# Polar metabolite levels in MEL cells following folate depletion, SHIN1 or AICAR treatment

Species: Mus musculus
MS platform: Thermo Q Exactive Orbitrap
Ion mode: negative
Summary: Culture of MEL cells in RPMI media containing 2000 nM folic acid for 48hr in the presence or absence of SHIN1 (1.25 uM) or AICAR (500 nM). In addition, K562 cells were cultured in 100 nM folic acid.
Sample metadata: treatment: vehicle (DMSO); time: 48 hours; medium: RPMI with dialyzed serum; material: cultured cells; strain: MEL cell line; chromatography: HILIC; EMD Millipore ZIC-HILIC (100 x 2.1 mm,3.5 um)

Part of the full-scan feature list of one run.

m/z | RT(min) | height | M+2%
109.040 | 9.29 | 1.1e5 | -
247.093 | 9.29 | 1.1e5 | -
684.086 | 9.29 | 1.0e5 | -
236.023 | 9.29 | 9.6e4 | -
316.067 | 9.29 | 9.4e4 | -
349.041 | 9.29 | 7.6e4 | -
174.004 | 9.29 | 6.8e4 | -
121.040 | 9.32 | 7.4e5 | -
316.035 | 9.32 | 2.0e5 | -
333.027 | 9.32 | 1.7e5 | -
73.569 | 9.32 | 1.5e5 | -
73.568 | 9.32 | 1.3e5 | -
149.009 | 9.32 | 1.2e5 | -
112.999 | 9.32 | 7.3e4 | -
96.985 | 9.32 | 6.8e4 | -
175.015 | 9.36 | 8.0e5 | -
317.032 | 9.36 | 6.6e5 | -
838.138 | 9.36 | 6.6e5 | -
375.037 | 9.36 | 4.4e5 | -
361.021 | 9.36 | 4.1e5 | -
373.039 | 9.36 | 3.8e5 | -
175.014 | 9.36 | 3.6e5 | -
113.024 | 9.36 | 3.6e5 | -
153.028 | 9.36 | 3.5e5 | -
112.988 | 9.36 | 3.3e5 | -
175.035 | 9.36 | 3.1e5 | -
175.010 | 9.36 | 2.0e5 | -
329.060 | 9.36 | 2.0e5 | -
175.086 | 9.36 | 1.8e5 | -
393.047 | 9.36 | 1.7e5 | -
132.043 | 9.36 | 1.6e5 | -
266.088 | 9.36 | 1.5e5 | -
95.025 | 9.36 | 1.5e5 | -
360.026 | 9.36 | 1.3e5 | -
175.042 | 9.36 | 1.1e5 | -
217.035 | 9.36 | 1.0e5 | -
534.094 | 9.36 | 9.9e4 | -
118.051 | 9.40 | 6.9e5 | -
190.035 | 9.40 | 6.8e5 | -
197.006 | 9.40 | 5.0e5 | -
